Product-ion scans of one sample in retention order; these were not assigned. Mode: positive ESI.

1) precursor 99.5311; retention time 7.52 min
97.0097 ... 100 | 88.0218 ... 23 | 87.0073 ... 20 | 98.0013 ... 20
79.0020 ... 17

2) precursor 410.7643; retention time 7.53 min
343.1975 ... 100 | 410.7643 ... 70 | 361.2065 ... 34 | 344.1996 ... 18
125.0007 ... 12 | 86.0980 ... 11 | 198.9655 ... 9 | 181.0315 ... 8
211.0639 ... 7 | 105.0716 ... 7 | 274.1239 ... 6 | 366.8922 ... 6
162.9556 ... 6 | 233.0837 ... 6 | 236.1635 ... 6 | 362.2059 ... 6
408.2585 ... 6 | 201.1623 ... 6

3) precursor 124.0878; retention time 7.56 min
124.0882 ... 100 | 120.9809 ... 14 | 101.9509 ... 13 | 108.0436 ... 11

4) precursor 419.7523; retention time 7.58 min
378.2750 ... 100 | 372.2258 ... 83 | 359.1726 ... 70 | 201.0080 ... 69
205.0204 ... 67 | 184.0770 ... 64 | 162.0529 ... 62 | 140.1140 ... 61
291.1250 ... 58 | 358.1589 ... 58 | 361.1704 ... 56 | 363.1813 ... 52
396.7541 ... 52 | 107.0869 ... 50 | 142.9081 ... 44 | 202.9350 ... 44
253.0841 ... 44 | 339.1760 ... 44

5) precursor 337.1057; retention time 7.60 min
337.1063 ... 100 | 335.2134 ... 15 | 120.0735 ... 14 | 277.0991 ... 13
193.1208 ... 13 | 174.9633 ... 12 | 243.0138 ... 11 | 192.8662 ... 11
190.9012 ... 10 | 288.9546 ... 10 | 174.9905 ... 10 | 109.0948 ... 9
268.0676 ... 9 | 290.8880 ... 9 | 228.8791 ... 8 | 240.8586 ... 8
295.0815 ... 8 | 310.8197 ... 8

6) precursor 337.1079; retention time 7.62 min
337.1047 ... 100 | 231.1303 ... 11 | 219.9105 ... 9 | 163.1461 ... 8
260.0449 ... 7 | 290.8903 ... 7 | 216.8942 ... 7 | 269.1990 ... 7
93.9873 ... 6 | 149.1300 ... 6 | 94.0636 ... 6 | 270.2517 ... 6
331.2169 ... 6 | 179.0888 ... 5 | 255.1130 ... 5 | 143.1069 ... 5
265.8503 ... 5 | 335.2127 ... 5

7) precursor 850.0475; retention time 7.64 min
807.9995 ... 100 | 850.0505 ... 41 | 809.0086 ... 24 | 184.0756 ... 23
543.9728 ... 12 | 471.9667 ... 7 | 563.9748 ... 7 | 782.5795 ... 7
523.4700 ... 6 | 832.4606 ... 6 | 846.5185 ... 6 | 245.9339 ... 6
404.9309 ... 5 | 367.1943 ... 5 | 87.0430 ... 5 | 268.1230 ... 5
284.1329 ... 5 | 188.0413 ... 5

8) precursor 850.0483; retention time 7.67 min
808.0017 ... 100 | 850.0510 ... 35 | 809.0187 ... 30 | 808.9257 ... 13
814.5136 ... 11 | 184.0690 ... 11 | 846.5659 ... 9 | 563.9252 ... 9
671.5117 ... 9 | 317.9396 ... 7 | 628.5515 ... 7 | 384.2788 ... 7
847.4877 ... 7 | 675.9927 ... 7 | 87.0466 ... 7 | 644.4212 ... 6
810.0206 ... 6 | 239.9378 ... 6

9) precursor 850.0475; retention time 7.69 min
807.9999 ... 100 | 850.0433 ... 27 | 184.0743 ... 20 | 809.0090 ... 19
563.9709 ... 14 | 543.9684 ... 14 | 340.1490 ... 7 | 451.9533 ... 7
357.1325 ... 7 | 675.9688 ... 7 | 324.9320 ... 7 | 361.2053 ... 6
693.9886 ... 6 | 847.9144 ... 6 | 754.5206 ... 6 | 677.9885 ... 5
599.5092 ... 5 | 396.2464 ... 5

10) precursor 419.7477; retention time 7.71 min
83.0777 ... 100 | 367.1875 ... 100 | 207.0280 ... 97 | 223.0264 ... 95
163.0177 ... 90 | 366.2239 ... 87 | 249.0524 ... 83 | 337.2797 ... 83
227.0197 ... 80 | 359.1543 ... 80 | 353.1131 ... 75 | 191.0394 ... 73
344.1943 ... 73 | 184.0798 ... 70 | 152.9981 ... 68 | 205.0588 ... 68
92.0589 ... 65 | 200.9789 ... 65

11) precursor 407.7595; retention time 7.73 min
343.1926 ... 100 | 361.2022 ... 85 | 367.1891 ... 26 | 407.7646 ... 26
86.0952 ... 23 | 184.0660 ... 17 | 163.0112 ... 16 | 332.2229 ... 16
371.0251 ... 12 | 384.1888 ... 12 | 339.2155 ... 11 | 362.2115 ... 10
87.0989 ... 10 | 125.0009 ... 10 | 204.0359 ... 10 | 307.1667 ... 10
393.7996 ... 10 | 162.9101 ... 9

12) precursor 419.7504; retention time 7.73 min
367.2025 ... 100 | 184.0729 ... 88 | 190.9894 ... 85 | 304.6721 ... 83
174.9920 ... 76 | 361.1733 ... 76 | 191.0119 ... 69 | 217.0652 ... 69
155.0392 ... 68 | 331.2171 ... 68 | 163.0169 ... 66 | 271.1233 ... 58
220.9914 ... 56 | 392.3025 ... 56 | 332.8181 ... 54 | 227.0341 ... 53
183.0130 ... 49 | 344.3127 ... 49

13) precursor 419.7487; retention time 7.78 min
184.0760 ... 100 | 358.1714 ... 96 | 254.0448 ... 59 | 367.2074 ... 56
84.0918 ... 52 | 203.0236 ... 45 | 293.1309 ... 45 | 163.0197 ... 44
225.0376 ... 44 | 263.0706 ... 44 | 268.3014 ... 43 | 210.9377 ... 40
350.6753 ... 40 | 114.9677 ... 39 | 155.0131 ... 39 | 165.0244 ... 39
146.9915 ... 37 | 361.1724 ... 37

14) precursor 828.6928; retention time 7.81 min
264.2708 ... 100 | 184.0750 ... 62 | 810.6794 ... 43 | 648.6325 ... 40
630.6132 ... 36 | 631.6190 ... 27 | 265.2675 ... 21 | 252.2694 ... 18
811.6902 ... 14 | 649.6374 ... 14 | 666.6484 ... 13 | 282.2832 ... 12
632.6408 ... 11 | 812.6805 ... 11 | 282.2368 ... 10 | 772.4885 ... 10
185.0809 ... 9 | 650.6392 ... 9

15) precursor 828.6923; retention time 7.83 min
184.0741 ... 100 | 264.2681 ... 86 | 810.6710 ... 62 | 648.6267 ... 55
811.6835 ... 50 | 252.2715 ... 45 | 631.6239 ... 24 | 630.6185 ... 23
265.2719 ... 22 | 282.2769 ... 15 | 618.6265 ... 15 | 649.6323 ... 14
86.0952 ... 12 | 424.3468 ... 11 | 750.5914 ... 11 | 252.1852 ... 9
703.6346 ... 9 | 566.2532 ... 9

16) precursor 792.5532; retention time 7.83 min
790.5393 ... 100 | 792.5630 ... 94 | 651.5355 ... 83 | 184.0724 ... 82
652.5306 ... 35 | 790.4603 ... 34 | 653.5402 ... 30 | 782.5600 ... 28
649.5253 ... 24 | 599.5144 ... 22 | 772.4468 ... 20 | 688.2321 ... 20
790.6651 ... 20 | 121.1025 ... 18 | 164.0083 ... 18 | 653.4888 ... 18
129.0719 ... 17 | 337.0970 ... 17

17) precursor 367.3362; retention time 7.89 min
367.3366 ... 100 | 159.1181 ... 21 | 145.1032 ... 20 | 111.1157 ... 19
365.1378 ... 18 | 81.0687 ... 16 | 184.0748 ... 12 | 247.2383 ... 12
139.1516 ... 10 | 199.1505 ... 10 | 273.2600 ... 9 | 143.0823 ... 8
272.2594 ... 8 | 109.1044 ... 8 | 133.1026 ... 8 | 255.2154 ... 8
259.8268 ... 7 | 179.0711 ... 7

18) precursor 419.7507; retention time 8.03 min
361.1657 ... 100 | 144.9828 ... 88 | 184.0722 ... 88 | 200.0186 ... 86
367.1852 ... 82 | 203.1303 ... 71 | 167.0050 ... 70 | 378.2138 ... 70
291.8553 ... 66 | 172.1206 ... 54 | 378.7468 ... 54 | 228.9839 ... 52
291.0098 ... 52 | 153.0214 ... 50 | 390.6701 ... 50 | 402.2814 ... 50
413.8647 ... 50 | 179.1087 ... 48

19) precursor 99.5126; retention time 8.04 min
98.0074 ... 100 | 97.0126 ... 48 | 76.9345 ... 36

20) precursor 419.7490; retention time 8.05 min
358.1716 ... 100 | 163.0161 ... 89 | 184.0747 ... 88 | 185.0130 ... 78
189.0073 ... 74 | 197.0159 ... 69 | 370.6885 ... 68 | 417.7412 ... 57
124.9685 ... 54 | 279.0968 ... 52 | 373.9277 ... 51 | 177.1316 ... 48
267.1658 ... 46 | 359.2819 ... 46 | 235.0638 ... 45 | 355.1821 ... 45
169.0329 ... 42 | 182.9941 ... 42

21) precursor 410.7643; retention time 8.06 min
410.7613 ... 100 | 361.2083 ... 95 | 343.1924 ... 46 | 344.1914 ... 38
124.9990 ... 23 | 408.2783 ... 22 | 347.1920 ... 20 | 381.2251 ... 19
86.0963 ... 17 | 391.2704 ... 15 | 275.7508 ... 15 | 362.2137 ... 14
207.0566 ... 13 | 392.2838 ... 13 | 213.0369 ... 12 | 409.1166 ... 12
331.2244 ... 12 | 372.7413 ... 11

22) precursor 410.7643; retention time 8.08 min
343.1982 ... 100 | 410.7681 ... 90 | 361.2065 ... 54 | 163.0154 ... 47
313.2089 ... 31 | 344.1975 ... 29 | 181.0610 ... 23 | 367.1791 ... 23
184.0760 ... 20 | 365.2044 ... 20 | 332.2305 ... 19 | 362.2011 ... 19
189.0049 ... 19 | 209.0503 ... 18 | 227.1295 ... 17 | 335.1561 ... 16
381.2282 ... 16 | 365.1625 ... 15

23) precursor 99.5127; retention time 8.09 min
97.0113 ... 100 | 88.0016 ... 40 | 84.9460 ... 20

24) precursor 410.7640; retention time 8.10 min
343.1981 ... 100 | 410.7646 ... 63 | 361.2040 ... 53 | 344.1993 ... 28
331.2253 ... 15 | 362.2058 ... 13 | 383.2195 ... 12 | 381.2076 ... 12
260.1288 ... 11 | 388.7344 ... 11 | 86.0954 ... 10 | 150.0399 ... 10
193.1084 ... 10 | 394.7614 ... 10 | 313.2133 ... 9 | 121.1018 ... 8
368.7922 ... 8 | 140.9872 ... 8

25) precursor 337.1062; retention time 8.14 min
337.1083 ... 100 | 335.2260 ... 12 | 223.1175 ... 7 | 306.3081 ... 5
307.2199 ... 5 | 332.9770 ... 5 | 107.0728 ... 5 | 254.9458 ... 5
134.9245 ... 4 | 139.1113 ... 4 | 233.8547 ... 4 | 254.2540 ... 4
276.1274 ... 4 | 279.8575 ... 4 | 100.0705 ... 3 | 295.1713 ... 3
320.3118 ... 3 | 334.7712 ... 3

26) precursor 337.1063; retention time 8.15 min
337.1074 ... 100 | 140.1083 ... 16 | 291.2008 ... 10 | 314.1546 ... 10
256.9221 ... 9 | 286.1226 ... 9 | 265.0872 ... 9 | 328.9926 ... 8
335.2171 ... 8 | 169.1130 ... 8 | 303.3082 ... 8 | 284.0919 ... 7
334.9781 ... 7 | 226.8856 ... 6 | 252.1436 ... 6 | 215.0411 ... 6
109.1050 ... 6 | 237.1318 ... 6

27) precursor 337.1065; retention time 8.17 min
337.1060 ... 100 | 240.0858 ... 15 | 162.9115 ... 11 | 311.6987 ... 11
165.1621 ... 10 | 303.2648 ... 10 | 114.0898 ... 10 | 279.2304 ... 9
315.1150 ... 9 | 331.1399 ... 9 | 198.8634 ... 9 | 309.8948 ... 9
319.3034 ... 9 | 255.0529 ... 8 | 313.8539 ... 8 | 318.6710 ... 8
169.1545 ... 8 | 212.2041 ... 8

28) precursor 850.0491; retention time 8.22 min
807.9984 ... 100 | 850.0408 ... 31 | 808.9974 ... 14 | 184.0698 ... 11
675.9822 ... 8 | 808.9575 ... 8 | 655.9746 ... 8 | 167.0116 ... 7
689.5680 ... 7 | 270.2436 ... 6 | 583.9586 ... 6 | 182.9728 ... 6
807.8715 ... 6 | 236.9555 ... 5 | 459.2430 ... 5 | 309.9919 ... 5
348.9849 ... 5 | 675.7979 ... 5

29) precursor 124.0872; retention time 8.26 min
124.0880 ... 100 | 116.9724 ... 12

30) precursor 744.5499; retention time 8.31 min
603.5392 ... 100 | 744.5532 ... 66 | 604.5408 ... 36 | 184.0738 ... 29
605.5483 ... 19 | 741.5289 ... 19 | 308.3040 ... 14 | 95.0848 ... 12
265.2596 ... 11 | 603.4450 ... 10 | 339.2983 ... 8 | 309.2935 ... 7
339.2775 ... 7 | 75.0423 ... 7 | 697.4623 ... 7 | 732.5662 ... 7
585.5201 ... 6 | 237.0775 ... 6

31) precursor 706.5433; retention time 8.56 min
184.0750 ... 100 | 706.5386 ... 57 | 185.0777 ... 12 | 703.5864 ... 7
156.9734 ... 4 | 658.6213 ... 3 | 704.9756 ... 3 | 173.0942 ... 3
124.9943 ... 2 | 580.0004 ... 2 | 199.9558 ... 2 | 86.0968 ... 2
685.6177 ... 2 | 365.7740 ... 2 | 409.3148 ... 2 | 496.3630 ... 2
656.8054 ... 2 | 357.8944 ... 2

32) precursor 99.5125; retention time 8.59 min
97.0093 ... 100 | 99.5145 ... 42 | 88.0038 ... 34 | 98.0019 ... 15
88.5138 ... 11

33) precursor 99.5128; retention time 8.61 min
97.0074 ... 100 | 88.0035 ... 53 | 96.0125 ... 14 | 88.0225 ... 12

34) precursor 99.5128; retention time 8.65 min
97.0088 ... 100 | 90.5049 ... 54 | 89.9490 ... 33 | 97.6613 ... 17

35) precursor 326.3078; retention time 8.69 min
285.2825 ... 100 | 267.2704 ... 57 | 303.2854 ... 41 | 261.8983 ... 20
95.0800 ... 16 | 286.2827 ... 15 | 304.2950 ... 14 | 219.1964 ... 13
268.2742 ... 13 | 279.9135 ... 13 | 89.0600 ... 12 | 97.1057 ... 12
85.0985 ... 12 | 281.9052 ... 11 | 81.0686 ... 11 | 233.9131 ... 10
86.1046 ... 10 | 159.1328 ... 9

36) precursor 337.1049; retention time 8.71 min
337.1040 ... 100 | 298.3127 ... 91 | 335.2104 ... 11 | 195.1369 ... 10
299.3107 ... 9 | 85.0464 ... 9 | 249.1493 ... 8 | 332.8276 ... 8
161.1141 ... 7 | 295.1750 ... 5 | 239.9180 ... 5 | 299.2228 ... 5
309.8445 ... 5 | 322.3179 ... 5

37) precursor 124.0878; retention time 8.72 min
124.0843 ... 100 | 115.9634 ... 6

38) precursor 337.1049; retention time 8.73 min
337.1052 ... 100 | 298.3139 ... 48 | 335.2216 ... 18 | 299.3130 ... 15
167.1302 ... 14 | 114.8773 ... 12 | 212.2506 ... 11 | 137.9698 ... 11
190.0397 ... 9 | 335.1537 ... 8 | 149.0582 ... 8 | 133.1020 ... 7
274.0756 ... 7 | 269.0848 ... 6 | 289.2667 ... 6 | 308.9018 ... 6
142.1638 ... 6

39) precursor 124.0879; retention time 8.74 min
124.0864 ... 100 | 83.0564 ... 12 | 115.9654 ... 9

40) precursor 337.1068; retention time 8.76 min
337.1066 ... 100 | 298.3109 ... 53 | 192.0476 ... 10 | 95.0484 ... 9
184.0721 ... 8 | 318.9847 ... 8 | 314.1989 ... 7 | 299.3089 ... 6
97.0978 ... 6 | 246.9542 ... 6 | 140.0662 ... 6 | 236.2388 ... 6
179.0560 ... 5 | 213.8428 ... 5 | 225.0421 ... 5 | 286.6931 ... 5
335.1300 ... 4 | 185.0940 ... 4

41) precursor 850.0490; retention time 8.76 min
808.0057 ... 100 | 850.0462 ... 35 | 184.0682 ... 12 | 808.9950 ... 12
305.9779 ... 5 | 847.6100 ... 5 | 543.9618 ... 5 | 431.9432 ... 4
846.5654 ... 4 | 550.5035 ... 4 | 257.0269 ... 4 | 163.1138 ... 4
847.7252 ... 4 | 124.9919 ... 4 | 207.9389 ... 4 | 259.9619 ... 4
299.9334 ... 4 | 429.1415 ... 4

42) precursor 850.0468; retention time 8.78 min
807.9983 ... 100 | 850.0433 ... 47 | 184.0745 ... 25 | 809.0056 ... 24
543.9680 ... 16 | 675.9752 ... 15 | 830.4595 ... 9 | 299.9270 ... 7
740.4076 ... 7 | 668.2894 ... 6 | 693.9949 ... 6 | 746.5062 ... 6
845.4073 ... 6 | 393.9583 ... 6 | 227.9248 ... 6 | 788.9221 ... 6
268.1242 ... 6 | 549.6602 ... 5

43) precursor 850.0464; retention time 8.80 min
807.9954 ... 100 | 850.0473 ... 39 | 184.0762 ... 18 | 809.0171 ... 14
675.9787 ... 10 | 563.9634 ... 8 | 764.4464 ... 7 | 212.9200 ... 6
461.2084 ... 6 | 219.1729 ... 6 | 656.4207 ... 6 | 464.2146 ... 6
255.0079 ... 6 | 692.7335 ... 6 | 695.9634 ... 6 | 337.9484 ... 5
811.0250 ... 5 | 848.5410 ... 5

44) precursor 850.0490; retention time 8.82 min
807.9957 ... 100 | 850.0436 ... 73 | 809.0035 ... 17 | 675.9874 ... 15
184.0719 ... 14 | 810.0200 ... 12 | 563.9529 ... 11 | 847.5842 ... 11
693.9821 ... 8 | 846.5823 ... 8 | 807.8580 ... 8 | 210.9340 ... 7
104.8738 ... 7 | 185.0130 ... 7 | 236.9482 ... 7 | 309.9679 ... 7
212.9115 ... 6 | 305.9852 ... 6

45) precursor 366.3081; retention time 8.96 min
184.0751 ... 100 | 264.2669 ... 67 | 357.3092 ... 50 | 357.8017 ... 21
124.9982 ... 18 | 279.0340 ... 11 | 268.2645 ... 11 | 264.2372 ... 10
200.0330 ... 10 | 358.3053 ... 9 | 146.0128 ... 9 | 267.2647 ... 8
86.0991 ... 8 | 233.8332 ... 8 | 158.9919 ... 7 | 180.1712 ... 7
281.6934 ... 7 | 357.2609 ... 7

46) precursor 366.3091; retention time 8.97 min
184.0743 ... 100 | 264.2726 ... 72 | 265.2763 ... 28 | 357.3077 ... 18
267.2677 ... 11 | 125.0013 ... 10 | 86.0957 ... 9 | 185.0772 ... 8
125.0406 ... 6 | 358.7977 ... 5 | 357.8035 ... 5 | 357.2534 ... 5
95.0869 ... 5 | 358.2870 ... 4 | 184.0343 ... 3 | 195.1764 ... 3
93.0705 ... 3 | 109.1030 ... 3

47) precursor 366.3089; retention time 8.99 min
184.0738 ... 100 | 264.2709 ... 93 | 357.8046 ... 40 | 265.2710 ... 21
357.3022 ... 20 | 358.3055 ... 18 | 284.2988 ... 9 | 185.0770 ... 8
124.9994 ... 7 | 266.2734 ... 6 | 264.2355 ... 5 | 87.0490 ... 5
186.0749 ... 4 | 322.2664 ... 4 | 97.1032 ... 4 | 322.7790 ... 4
337.3855 ... 4 | 364.3377 ... 4

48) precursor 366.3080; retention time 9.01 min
184.0751 ... 100 | 264.2694 ... 77 | 357.3065 ... 40 | 265.2726 ... 18
264.2259 ... 11 | 86.0959 ... 10 | 185.0757 ... 10 | 337.3394 ... 7
347.2918 ... 6 | 358.2973 ... 5 | 124.9982 ... 5 | 311.3052 ... 5
357.8041 ... 5 | 97.1031 ... 5 | 158.0550 ... 4 | 357.2043 ... 4
364.3137 ... 4 | 152.0790 ... 4

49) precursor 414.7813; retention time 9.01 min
403.7789 ... 100 | 403.2750 ... 73 | 184.0764 ... 67 | 404.2683 ... 58
293.1549 ... 31 | 404.7716 ... 27 | 385.2694 ... 25 | 401.7752 ... 21
86.0972 ... 19 | 186.0739 ... 16 | 209.0836 ... 15 | 260.0038 ... 15
317.1217 ... 15 | 140.0686 ... 14 | 214.0734 ... 13 | 404.7378 ... 13
404.2374 ... 13 | 87.0421 ... 12

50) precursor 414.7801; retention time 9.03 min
184.0749 ... 100 | 394.7701 ... 23 | 404.2737 ... 23 | 403.7686 ... 21
403.2789 ... 19 | 392.7591 ... 17 | 387.2653 ... 11 | 394.2612 ... 11
402.2722 ... 11 | 260.0180 ... 10 | 294.1700 ... 9 | 86.0881 ... 9
225.0715 ... 9 | 393.2668 ... 9 | 296.1740 ... 9 | 231.0664 ... 7
273.1149 ... 7 | 303.1557 ... 7

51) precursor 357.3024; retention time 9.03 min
184.0743 ... 100 | 264.2680 ... 88 | 357.3033 ... 45 | 184.0512 ... 33
355.2829 ... 15 | 109.1029 ... 13 | 185.0781 ... 13 | 340.0718 ... 13
183.0607 ... 11 | 130.0518 ... 10 | 339.3506 ... 10 | 285.2898 ... 9
355.2576 ... 9 | 96.0901 ... 8 | 337.2339 ... 8 | 341.2571 ... 8
190.9049 ... 7 | 284.2981 ... 7

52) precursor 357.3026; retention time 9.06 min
184.0759 ... 100 | 264.2664 ... 56 | 355.2881 ... 21 | 124.8619 ... 16
265.2697 ... 16 | 284.3036 ... 14 | 185.0718 ... 13 | 357.3076 ... 12
267.2723 ... 11 | 121.1050 ... 10 | 85.1024 ... 10 | 287.2279 ... 9
117.9612 ... 9 | 285.2928 ... 8 | 86.0756 ... 8 | 304.3110 ... 7
266.2791 ... 7 | 355.2537 ... 7

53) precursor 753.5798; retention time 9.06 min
184.0744 ... 100 | 753.5876 ... 30 | 389.3067 ... 23 | 364.2620 ... 14
694.5204 ... 14 | 570.5277 ... 13 | 146.9828 ... 10 | 571.5269 ... 8
695.5140 ... 8 | 611.5337 ... 7 | 390.3121 ... 6 | 124.9994 ... 5
549.4876 ... 4 | 279.2690 ... 4 | 751.0706 ... 3 | 86.0971 ... 3
696.5110 ... 3 | 390.2738 ... 2

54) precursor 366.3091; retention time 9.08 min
184.0741 ... 100 | 264.2708 ... 70 | 357.3034 ... 47 | 265.2747 ... 15
357.8076 ... 14 | 185.0788 ... 6 | 284.2949 ... 6 | 124.9977 ... 5
85.1007 ... 4 | 358.2976 ... 4 | 97.1019 ... 4 | 86.0953 ... 2
358.7973 ... 2 | 264.2109 ... 2

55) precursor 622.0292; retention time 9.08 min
622.0320 ... 100 | 540.0122 ... 10 | 619.3602 ... 8 | 289.9631 ... 4
287.9485 ... 4 | 477.9673 ... 4 | 204.9772 ... 4 | 245.9392 ... 4
413.9706 ... 4 | 620.3794 ... 3 | 228.9747 ... 3 | 331.9449 ... 3
315.9484 ... 3 | 558.0267 ... 3 | 478.0001 ... 3 | 267.9438 ... 3
284.9859 ... 3 | 416.0025 ... 3

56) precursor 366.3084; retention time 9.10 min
184.0745 ... 100 | 264.2698 ... 60 | 357.3044 ... 32 | 265.2757 ... 11
125.0006 ... 9 | 357.8054 ... 7 | 266.2790 ... 4 | 358.3072 ... 4
82.0640 ... 4 | 284.2925 ... 3 | 264.2151 ... 3 | 185.0754 ... 3
86.0967 ... 3 | 175.1356 ... 2

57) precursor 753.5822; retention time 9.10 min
184.0742 ... 100 | 753.5925 ... 30 | 570.5208 ... 12 | 389.3055 ... 12
694.5223 ... 12 | 695.5242 ... 9 | 364.2604 ... 7 | 390.3104 ... 5
185.0785 ... 4 | 571.5242 ... 4 | 146.9827 ... 4 | 125.0012 ... 3
86.0956 ... 3 | 611.5474 ... 2 | 612.5485 ... 2 | 279.2615 ... 2
389.2481 ... 2

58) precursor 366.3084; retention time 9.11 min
184.0747 ... 100 | 264.2701 ... 67 | 357.3049 ... 33 | 357.8052 ... 18
265.2736 ... 10 | 185.0763 ... 8 | 125.0016 ... 8 | 86.0947 ... 6
358.3019 ... 5 | 284.2960 ... 4 | 186.0819 ... 2 | 266.2789 ... 2
336.2907 ... 2

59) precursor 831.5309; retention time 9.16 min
283.9987 ... 100 | 184.0748 ... 80 | 649.5183 ... 35 | 813.5287 ... 23
548.5353 ... 20 | 252.2629 ... 19 | 264.2739 ... 18 | 831.5238 ... 17
810.6863 ... 16 | 530.5262 ... 15 | 796.5177 ... 13 | 207.9967 ... 13
575.2831 ... 13 | 648.4988 ... 12 | 814.5191 ... 12 | 649.6370 ... 12
310.0127 ... 11 | 284.9984 ... 11

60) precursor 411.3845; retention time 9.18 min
184.0731 ... 100 | 109.1012 ... 61 | 403.2707 ... 55 | 403.3045 ... 24
394.2748 ... 23 | 392.7616 ... 16 | 385.7594 ... 15 | 409.2313 ... 14
293.1544 ... 13 | 394.3709 ... 12 | 197.0459 ... 11 | 179.1836 ... 11
224.0366 ... 11 | 401.7765 ... 11 | 294.1406 ... 11 | 404.7588 ... 11
104.1030 ... 10 | 145.1041 ... 10

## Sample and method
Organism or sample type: Mus musculus
Mass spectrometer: maXis
Treatment: saline, no Streptococcus
Material: brain
Dataset: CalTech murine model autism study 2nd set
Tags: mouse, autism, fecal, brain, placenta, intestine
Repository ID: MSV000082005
